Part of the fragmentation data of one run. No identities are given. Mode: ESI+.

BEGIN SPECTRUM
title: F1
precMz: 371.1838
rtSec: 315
m/z (Th)	Int.
111.068	24
148.834	38
183.075	30
185.051	33
188.115	20
193.064	29
195.099	26
196.118	25
197.073	29
208.080	22
210.087	29
211.097	30
220.083	21
225.075	22
231.092	27
232.080	22
242.104	34
243.164	27
254.101	27
259.091	37
262.105	25
269.056	23
269.095	18
273.205	18
274.071	24
279.248	27
281.171	25
282.146	32
286.095	24
290.251	24
299.058	26
303.120	100
304.131	29
328.154	28
332.862	37
371.186	44
END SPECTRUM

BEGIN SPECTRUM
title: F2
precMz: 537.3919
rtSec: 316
m/z (Th)	Int.
98.976	15
123.119	15
133.983	16
159.112	20
161.066	18
174.864	17
181.058	19
184.124	15
190.128	18
199.087	15
202.135	14
254.127	20
261.947	18
270.979	14
271.107	14
278.959	15
279.049	14
299.917	15
303.127	14
327.006	18
330.879	15
331.038	15
339.237	13
349.225	15
364.866	18
365.794	13
374.964	24
375.740	15
405.201	14
411.822	14
416.838	15
422.837	22
423.828	18
460.944	17
519.299	16
537.394	100
END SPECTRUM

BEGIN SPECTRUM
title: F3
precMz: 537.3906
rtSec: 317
m/z (Th)	Int.
98.976	19
158.931	19
184.141	21
195.968	12
214.061	13
225.174	20
228.092	12
231.211	14
233.040	14
233.149	15
247.906	14
253.005	12
256.965	16
259.861	14
260.140	22
260.914	12
263.089	13
268.068	13
290.065	16
296.843	16
302.116	16
322.036	15
325.155	21
326.999	12
336.843	19
341.230	15
343.086	21
369.202	14
401.954	13
408.964	19
438.783	12
449.251	15
466.289	13
471.413	13
507.313	12
537.395	100
END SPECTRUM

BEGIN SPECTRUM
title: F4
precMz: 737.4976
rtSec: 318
m/z (Th)	Int.
107.965	5
144.960	5
243.159	5
288.988	6
306.112	5
326.146	5
330.195	7
360.885	5
379.263	7
383.796	5
390.843	5
394.333	7
404.896	4
410.390	11
416.732	6
434.835	5
435.666	6
464.146	5
469.250	5
537.379	4
537.416	6
538.396	6
563.173	5
576.352	5
614.295	6
615.534	5
662.453	4
689.161	4
691.766	7
701.748	5
724.245	6
735.483	5
737.502	100
END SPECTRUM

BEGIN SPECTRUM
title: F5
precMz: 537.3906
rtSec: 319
m/z (Th)	Int.
118.939	25
125.079	21
167.101	12
225.087	19
268.211	19
278.208	18
282.153	16
285.809	25
290.068	19
291.055	16
291.144	8
294.864	17
310.154	18
311.150	15
324.086	14
356.305	15
356.896	14
369.188	19
370.219	14
370.852	9
371.193	14
378.817	11
380.026	15
392.122	23
394.819	14
395.234	26
397.259	15
408.834	16
459.138	16
487.160	18
489.596	10
494.108	18
501.506	12
520.283	13
534.669	15
537.390	100
END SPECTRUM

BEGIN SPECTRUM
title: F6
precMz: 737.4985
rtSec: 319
m/z (Th)	Int.
107.975	4
172.077	4
311.009	5
347.097	4
348.077	5
348.853	4
364.801	5
364.980	3
412.254	5
437.120	3
450.335	4
487.828	5
491.298	5
494.842	4
497.485	5
502.005	4
512.477	5
516.304	4
519.988	4
537.387	6
537.577	5
538.393	4
540.377	4
547.768	4
561.375	4
563.598	4
564.373	3
565.139	4
586.869	3
587.911	4
614.803	4
704.534	6
705.612	4
733.163	5
734.641	4
737.504	100
END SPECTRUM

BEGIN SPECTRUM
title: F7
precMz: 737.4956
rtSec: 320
m/z (Th)	Int.
237.092	4
286.061	7
308.945	6
350.204	5
364.113	5
396.160	4
399.153	8
403.084	5
421.691	7
429.324	3
437.199	7
437.237	5
438.207	6
449.297	6
503.348	4
514.263	6
537.402	4
537.664	5
538.385	4
550.211	5
560.983	4
561.120	4
584.272	4
594.822	7
606.304	4
610.261	4
614.733	6
640.330	6
662.821	6
663.611	7
672.031	7
728.288	4
735.244	4
735.395	5
735.487	4
737.503	100
END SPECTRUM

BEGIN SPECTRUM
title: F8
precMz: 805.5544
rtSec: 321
m/z (Th)	Int.
133.987	13
158.964	14
166.872	10
167.103	11
189.045	12
211.025	13
226.954	8
253.179	12
291.156	30
293.157	13
303.827	13
350.215	11
360.091	16
362.736	11
362.850	11
393.297	11
403.715	11
414.152	8
419.059	10
426.767	8
499.320	9
501.038	14
519.861	12
520.469	7
522.770	7
525.750	12
537.394	100
538.397	58
539.398	25
539.430	8
551.753	8
554.562	11
606.721	8
717.244	12
737.496	11
787.018	9
END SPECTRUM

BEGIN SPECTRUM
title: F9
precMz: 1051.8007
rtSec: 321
m/z (Th)	Int.
117.019	7
158.969	5
174.935	7
315.861	7
316.980	6
361.971	5
365.048	8
422.976	7
429.381	7
434.021	6
448.310	6
470.959	5
482.313	7
500.321	6
535.350	6
536.940	9
537.119	5
537.318	7
537.393	100
538.397	48
538.465	7
538.645	5
539.405	20
539.558	6
540.389	15
541.378	5
574.385	6
615.508	8
683.185	5
777.360	6
782.613	6
801.721	6
879.998	6
897.049	6
939.581	6
1024.157	6
END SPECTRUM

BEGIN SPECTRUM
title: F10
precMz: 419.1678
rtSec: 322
m/z (Th)	Int.
69.013	4
115.050	3
118.068	3
137.043	4
137.890	3
141.070	23
142.074	8
157.112	3
162.951	4
169.066	5
197.059	100
198.063	20
199.060	3
225.072	4
245.009	3
298.893	3
319.117	4
END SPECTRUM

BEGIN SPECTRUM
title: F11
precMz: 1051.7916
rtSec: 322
m/z (Th)	Int.
142.845	5
234.031	6
249.928	7
295.979	6
381.012	5
385.376	5
399.137	7
437.181	8
441.150	8
441.183	5
465.970	8
469.013	7
477.377	5
500.815	5
506.945	6
509.453	7
519.798	9
525.225	6
529.856	6
532.829	9
536.696	8
537.393	100
538.392	50
539.392	13
540.377	17
541.381	5
575.735	10
609.150	6
660.911	5
681.049	6
704.687	7
712.858	6
728.885	6
754.725	5
841.483	10
971.599	5
END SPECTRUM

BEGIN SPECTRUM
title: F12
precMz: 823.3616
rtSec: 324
m/z (Th)	Int.
97.862	13
144.055	10
152.113	12
162.976	10
263.195	11
303.116	16
311.174	12
313.069	12
364.079	11
366.098	11
368.116	10
376.866	11
380.375	11
409.051	13
410.167	13
410.325	15
411.204	11
412.383	13
427.140	11
435.889	22
437.191	100
438.194	79
439.188	12
439.215	11
516.146	12
538.380	12
540.381	12
542.804	11
558.901	14
562.025	12
576.757	10
580.746	11
609.867	16
664.067	11
675.135	10
703.947	13
END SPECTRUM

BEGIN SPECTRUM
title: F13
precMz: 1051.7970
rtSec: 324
m/z (Th)	Int.
129.052	4
132.897	3
170.998	4
262.237	4
319.135	4
320.976	3
344.281	3
371.192	4
405.160	3
429.748	6
440.067	3
519.983	6
537.272	4
537.313	4
537.395	100
537.687	5
538.222	4
538.395	35
538.450	7
539.395	13
539.476	3
540.380	3
542.327	4
543.560	3
579.763	3
643.380	3
647.780	3
770.356	4
817.664	3
819.247	3
868.638	4
901.238	4
921.686	3
END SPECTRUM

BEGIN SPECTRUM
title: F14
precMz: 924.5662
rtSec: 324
m/z (Th)	Int.
191.954	12
225.161	11
230.778	11
245.938	9
265.000	8
273.047	8
309.235	9
347.980	8
408.311	8
410.324	8
420.221	9
435.187	9
460.990	10
465.416	11
467.853	9
484.746	9
527.138	9
537.391	90
537.471	9
538.400	23
538.795	8
539.395	27
540.369	12
544.962	9
547.032	8
565.937	8
566.934	8
633.057	8
633.353	8
678.070	8
789.997	33
790.946	8
884.839	8
921.526	9
922.010	100
923.011	27
END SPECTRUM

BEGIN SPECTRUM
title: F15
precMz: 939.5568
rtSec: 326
m/z (Th)	Int.
120.079	5
132.991	6
217.131	7
223.903	5
242.829	6
301.203	5
323.659	7
348.912	6
357.008	6
407.720	7
409.297	7
410.324	5
424.142	5
425.159	49
426.152	8
428.173	5
450.753	5
453.728	5
454.025	5
479.061	7
492.794	5
495.355	6
496.681	5
531.937	5
537.068	8
537.262	8
537.392	100
538.391	58
538.587	5
539.382	11
540.376	6
541.399	7
541.668	5
541.992	5
643.521	9
709.916	5
END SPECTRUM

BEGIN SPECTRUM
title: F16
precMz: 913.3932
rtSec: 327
m/z (Th)	Int.
103.105	4
129.985	4
166.157	3
190.072	5
196.933	5
259.273	3
283.163	4
305.018	3
308.098	4
325.897	4
357.090	3
365.131	4
375.164	3
380.907	4
382.338	5
403.184	6
420.906	4
421.196	28
422.201	11
423.909	4
425.157	100
426.163	34
426.211	4
427.164	7
433.784	4
436.333	3
511.224	9
512.206	4
513.238	4
523.206	4
550.720	4
557.109	5
588.431	4
592.014	4
637.240	4
657.997	4
END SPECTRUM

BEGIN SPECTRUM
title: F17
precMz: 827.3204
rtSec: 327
m/z (Th)	Int.
49.049	8
150.993	9
205.016	7
207.068	7
220.934	9
251.187	9
274.766	8
307.160	9
315.182	9
317.214	8
325.908	9
327.822	9
333.117	9
337.103	100
337.226	11
337.712	8
338.108	16
339.075	10
340.263	12
341.273	8
342.237	8
377.106	10
382.202	9
407.849	11
421.202	19
425.157	37
426.160	8
437.186	9
512.228	7
537.404	9
550.117	11
558.816	11
567.037	8
594.884	12
651.518	8
684.053	8
END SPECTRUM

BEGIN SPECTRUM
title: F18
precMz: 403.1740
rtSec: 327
m/z (Th)	Int.
110.035	14
137.046	100
138.030	17
138.049	8
141.071	4
156.038	4
197.058	20
198.061	7
205.110	4
263.078	8
307.118	23
375.181	9
376.180	5
END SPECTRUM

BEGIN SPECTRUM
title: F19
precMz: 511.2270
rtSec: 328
m/z (Th)	Int.
70.007	12
101.053	10
105.003	10
133.030	14
143.019	23
157.082	12
184.102	11
193.006	11
205.116	11
209.092	13
222.083	9
273.859	11
306.051	12
306.169	14
307.166	13
309.158	12
326.210	12
355.114	10
364.766	9
367.108	13
372.113	17
381.136	12
382.139	12
398.902	9
403.130	11
406.177	10
418.814	13
421.114	10
421.198	100
422.159	12
422.197	37
432.115	9
434.850	11
440.187	9
459.794	12
472.111	11
END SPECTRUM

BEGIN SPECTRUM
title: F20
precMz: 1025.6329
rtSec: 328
m/z (Th)	Int.
421.203	7
537.394	100
538.398	28
539.402	10
540.403	3
END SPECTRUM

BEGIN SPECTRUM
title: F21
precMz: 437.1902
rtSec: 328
m/z (Th)	Int.
105.068	16
115.042	15
126.976	12
133.064	40
151.074	17
154.830	16
189.025	11
190.031	14
209.100	15
215.098	12
216.973	14
221.891	12
240.064	17
245.064	13
257.730	10
259.068	11
259.167	3
267.201	15
271.004	18
275.092	16
293.054	6
303.121	26
303.771	6
305.126	17
314.846	7
337.094	10
357.391	9
360.850	18
368.910	13
397.119	14
420.163	7
420.473	11
422.087	7
428.127	7
432.425	5
437.188	100
END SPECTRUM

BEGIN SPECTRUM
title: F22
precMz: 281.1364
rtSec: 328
m/z (Th)	Int.
95.049	28
97.990	36
98.975	29
105.072	100
107.085	19
114.094	29
133.066	52
133.083	12
134.077	22
138.998	31
151.093	34
154.117	31
168.087	23
174.969	19
184.113	18
190.932	30
214.013	21
215.147	25
220.139	19
228.133	28
264.229	26
END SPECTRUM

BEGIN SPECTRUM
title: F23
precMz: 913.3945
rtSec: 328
m/z (Th)	Int.
137.050	21
292.942	22
308.088	19
338.686	19
343.114	20
359.252	28
381.147	25
383.853	25
389.406	32
389.901	26
402.120	27
419.099	22
421.196	37
422.185	21
423.212	30
425.153	100
426.153	22
431.052	23
433.055	25
437.144	19
437.207	21
438.209	20
490.181	25
504.263	21
507.778	19
511.237	22
537.395	22
538.388	25
539.376	22
540.371	23
552.107	20
556.146	26
621.541	25
634.946	20
685.204	19
716.714	20
END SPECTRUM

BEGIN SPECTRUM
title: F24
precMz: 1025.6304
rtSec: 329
m/z (Th)	Int.
133.987	6
278.098	6
291.108	6
292.904	7
320.814	7
353.118	8
395.953	6
421.200	11
422.192	9
437.207	5
480.769	7
511.218	14
512.475	5
521.917	7
537.169	7
537.261	6
537.388	100
537.821	7
538.398	64
539.389	36
540.372	14
561.443	6
577.832	6
621.307	5
659.625	5
665.209	8
670.986	7
678.001	5
715.286	8
735.630	6
748.273	5
757.344	6
847.072	6
900.912	5
947.464	5
1005.650	6
END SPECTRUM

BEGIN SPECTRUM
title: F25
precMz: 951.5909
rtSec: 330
m/z (Th)	Int.
133.064	9
133.982	11
251.184	11
275.178	10
280.880	12
313.114	9
322.142	8
323.161	11
332.168	8
335.929	8
344.874	10
381.151	11
401.992	9
432.930	14
433.054	12
435.174	10
435.298	8
436.169	11
437.190	100
438.192	29
439.235	12
505.139	10
537.388	42
538.404	11
538.447	10
539.792	9
611.877	8
626.054	8
646.993	11
730.957	9
751.183	8
757.661	9
765.356	13
781.241	9
788.412	8
842.196	10
END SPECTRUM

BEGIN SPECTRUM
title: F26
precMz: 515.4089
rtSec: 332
m/z (Th)	Int.
83.916	46
105.000	60
115.023	34
120.912	18
121.063	35
133.035	44
133.062	29
143.015	100
145.015	34
163.030	36
182.093	36
185.108	25
206.825	23
222.989	32
226.112	23
232.001	41
245.074	25
264.903	34
265.029	29
274.915	33
281.054	23
298.866	21
344.927	37
348.021	32
351.039	30
359.034	33
363.100	25
370.951	22
385.888	29
387.175	28
404.043	29
408.202	24
423.213	29
453.169	32
468.857	27
496.322	23
END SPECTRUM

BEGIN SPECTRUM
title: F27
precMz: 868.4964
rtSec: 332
m/z (Th)	Int.
537.392	100
538.398	22
539.393	10
540.398	3
END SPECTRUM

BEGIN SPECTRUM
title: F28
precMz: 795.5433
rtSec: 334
m/z (Th)	Int.
96.988	19
147.002	19
239.125	16
267.153	16
308.239	27
383.051	23
400.120	21
427.857	14
483.109	22
505.937	22
531.709	15
537.390	43
538.388	15
539.115	22
549.745	18
553.396	16
565.243	21
566.541	20
578.183	15
585.929	17
587.886	19
588.108	19
599.345	18
606.373	18
616.388	20
635.203	18
637.091	23
639.595	16
646.601	21
686.441	16
703.245	16
726.404	19
742.885	14
747.525	14
785.997	19
795.541	100
END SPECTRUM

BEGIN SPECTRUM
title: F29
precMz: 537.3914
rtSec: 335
m/z (Th)	Int.
133.063	6
134.991	7
155.071	7
155.202	7
162.081	9
167.088	7
208.908	6
216.979	8
234.991	6
243.165	8
260.134	9
272.952	7
291.151	6
307.108	6
307.181	6
311.182	6
312.961	7
316.191	8
333.011	8
336.829	7
340.278	5
350.182	5
369.219	9
370.224	9
371.128	5
401.806	9
405.181	6
427.116	6
434.366	9
436.497	5
442.434	7
447.548	7
487.314	6
526.294	6
537.394	100
END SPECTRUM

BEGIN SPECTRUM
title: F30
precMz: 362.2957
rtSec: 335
m/z (Th)	Int.
97.996	31
102.090	25
103.102	55
123.117	75
128.111	43
130.868	39
136.927	37
154.944	31
173.034	33
190.952	41
203.166	39
223.011	55
230.074	42
232.845	41
238.144	37
248.128	32
250.145	39
283.262	34
284.263	50
293.717	26
301.881	11
318.989	34
323.227	43
336.146	34
338.244	35
340.322	100
360.250	43
END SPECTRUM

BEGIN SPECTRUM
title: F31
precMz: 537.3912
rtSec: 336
m/z (Th)	Int.
103.052	11
133.063	10
144.964	8
148.953	10
166.073	11
204.098	8
222.120	9
250.920	9
262.083	8
273.113	8
274.932	10
284.982	9
303.100	8
304.831	8
323.008	8
331.781	9
341.234	11
355.217	8
364.315	8
366.209	8
368.204	8
369.208	15
380.877	10
385.169	13
403.164	8
423.779	8
434.267	9
439.204	8
453.060	8
477.913	8
515.546	9
516.269	8
522.306	8
534.858	11
535.369	14
537.396	100
END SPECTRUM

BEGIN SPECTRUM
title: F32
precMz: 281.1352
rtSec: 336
m/z (Th)	Int.
105.070	56
118.073	29
119.087	38
123.086	37
133.065	100
149.133	28
157.957	32
160.100	40
161.134	20
182.900	27
182.924	34
193.051	26
198.117	24
212.073	31
216.950	37
219.125	11
235.122	33
242.948	25
END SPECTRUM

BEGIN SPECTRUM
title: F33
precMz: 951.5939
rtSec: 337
m/z (Th)	Int.
220.137	7
222.274	6
264.201	8
267.146	6
269.004	6
303.120	10
304.123	6
341.727	6
353.202	9
356.062	7
392.327	6
435.167	6
437.194	100
438.192	24
438.318	13
439.337	7
440.193	7
448.673	6
455.070	6
471.270	6
486.435	6
489.865	6
494.055	6
506.050	7
513.185	5
529.275	6
536.733	6
537.250	6
537.395	83
538.390	34
539.386	11
540.403	10
636.890	8
666.815	5
741.752	8
786.087	6
END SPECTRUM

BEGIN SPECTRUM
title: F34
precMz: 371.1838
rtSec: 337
m/z (Th)	Int.
62.907	40
116.106	33
119.959	32
123.871	32
124.062	36
131.073	33
141.952	22
146.053	30
166.050	24
171.053	32
181.050	26
183.080	31
186.123	33
192.026	30
193.020	27
193.064	33
194.072	40
209.078	34
210.091	31
210.124	26
224.141	34
225.966	23
238.160	37
261.236	12
262.102	30
270.072	29
282.274	17
300.941	34
303.128	100
304.126	25
323.209	16
325.112	25
331.194	8
353.119	38
355.656	4
369.148	30
END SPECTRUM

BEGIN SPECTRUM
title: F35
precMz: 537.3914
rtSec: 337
m/z (Th)	Int.
102.091	8
133.065	7
144.967	5
168.945	6
173.076	7
189.026	7
216.982	6
229.052	8
234.991	6
246.731	9
250.185	10
251.014	5
265.071	6
287.133	6
295.969	5
302.064	6
315.165	7
319.825	8
324.225	8
326.883	10
341.939	6
345.841	5
346.348	6
373.755	6
394.992	6
395.998	6
400.989	6
421.912	6
424.504	8
435.960	7
481.945	8
494.156	6
508.384	6
509.687	7
521.314	5
537.393	100
END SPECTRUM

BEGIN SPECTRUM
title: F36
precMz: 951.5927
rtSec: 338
m/z (Th)	Int.
155.969	10
172.984	11
199.196	9
200.981	8
229.079	11
263.243	9
264.932	8
265.963	8
281.204	9
301.117	11
325.775	8
348.314	8
387.156	8
393.262	11
409.007	8
419.183	9
435.161	10
437.191	100
438.194	56
438.269	9
438.323	8
439.202	8
448.790	8
479.210	10
498.804	9
533.601	9
536.677	11
537.390	82
538.399	25
539.396	9
540.400	19
594.788	9
622.709	9
626.320	8
662.621	9
785.009	8
END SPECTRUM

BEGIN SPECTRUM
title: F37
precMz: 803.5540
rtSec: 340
m/z (Th)	Int.
128.878	3
327.275	3
394.391	3
537.394	100
538.398	40
539.398	15
END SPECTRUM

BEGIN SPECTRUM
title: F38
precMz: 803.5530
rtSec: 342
m/z (Th)	Int.
170.961	8
176.063	8
202.992	18
216.970	7
227.094	14
259.943	11
289.136	9
289.159	8
297.075	7
313.153	11
325.915	8
351.769	8
385.340	13
433.784	8
443.430	11
444.801	7
458.186	14
475.521	9
479.169	11
509.978	10
527.279	10
528.166	7
537.391	100
537.497	17
538.398	82
538.859	10
539.391	27
540.393	8
541.500	8
567.919	7
579.307	11
580.341	7
583.290	11
707.430	8
722.908	10
801.483	10
END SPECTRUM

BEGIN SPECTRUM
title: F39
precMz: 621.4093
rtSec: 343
m/z (Th)	Int.
148.950	18
158.988	26
182.924	28
222.947	31
233.008	26
240.952	25
242.954	41
265.278	19
286.933	22
300.233	26
305.811	19
325.074	28
333.239	23
392.882	23
405.215	22
409.141	32
410.162	22
412.144	23
419.780	24
421.032	26
438.785	21
510.373	21
516.349	26
518.300	33
522.818	20
537.366	26
538.394	24
541.088	23
541.375	21
552.201	23
555.273	23
577.325	20
579.319	44
581.345	18
603.493	19
621.412	100
END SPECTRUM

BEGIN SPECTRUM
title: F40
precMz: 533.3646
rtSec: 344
m/z (Th)	Int.
105.003	38
105.030	28
134.105	32
143.029	33
159.122	36
182.047	27
204.208	28
216.989	31
229.109	32
234.997	30
237.963	34
240.095	33
267.230	25
273.037	37
279.155	29
294.911	24
297.130	35
302.888	25
322.000	28
326.300	25
329.880	35
338.206	24
345.222	39
345.867	33
366.849	30
369.209	52
385.186	79
403.193	28
405.200	27
417.170	30
431.297	28
433.938	26
473.458	30
515.956	26
519.271	33
533.364	100
END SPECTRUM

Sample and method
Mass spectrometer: maXis
Preparation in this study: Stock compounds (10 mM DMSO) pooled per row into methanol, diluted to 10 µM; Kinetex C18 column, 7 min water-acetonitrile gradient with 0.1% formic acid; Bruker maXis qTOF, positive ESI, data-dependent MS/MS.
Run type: standard
Dose: 10 µM
Extract: methanol
Project: NIH Pharmacologically Active Library
